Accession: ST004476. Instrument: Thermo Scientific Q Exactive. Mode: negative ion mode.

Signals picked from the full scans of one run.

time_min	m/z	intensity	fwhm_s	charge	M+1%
3.87	105.955	1.1e5	15	-	-
3.87	91.030	5.7e4	6	-	-
3.88	139.015	6.2e4	19	-	-
3.88	259.130	5.1e4	8	-	-
3.89	149.047	4.3e5	5	-	-
3.89	230.047	1.5e5	9	-	-
3.89	148.970	1.1e5	48	-	-
3.90	149.945	2.2e5	37	-	-
3.90	93.046	5.7e4	6	-	-
3.90	157.872	5.0e4	6	-	-
3.91	143.991	2.5e5	36	-	-
3.91	119.077	1.8e5	15	-	-
3.91	206.002	7.7e4	7	-	-
3.91	299.201	5.2e4	34	-	-
3.92	131.071	3.3e5	28	-	-
3.92	128.072	3.2e5	19	-	-
3.92	137.035	1.8e5	11	-	-
3.92	233.021	1.2e5	6	-	-
3.92	160.935	7.2e4	24	-	-
3.92	183.984	6.0e4	31	-	-
3.92	249.149	5.2e4	37	-	-
3.93	150.039	3.1e5	15	-	-
3.93	98.949	2.5e5	48	-	-
3.93	152.996	1.0e5	6	-	-
3.93	223.057	9.2e4	6	-	-
3.94	213.013	1.1e5	4	-	-
3.94	235.953	9.5e4	18	-	-
3.94	163.908	5.2e4	52	-	-
3.94	336.141	4.5e4	3	-	-
3.95	322.069	1.7e5	2	-	-
3.95	181.966	1.1e5	2	-	-
3.95	166.993	9.7e4	147	-	-
3.95	133.050	8.6e4	9	-	-
3.95	268.997	5.9e4	8	-	-
3.95	149.043	5.9e4	10	-	-
3.95	273.145	5.4e4	5	-	-
3.96	191.031	3.3e5	6	-	-
3.96	278.099	2.2e5	4	-	-
3.96	384.088	1.6e5	3	-	-
3.96	275.032	9.5e4	3	-	-
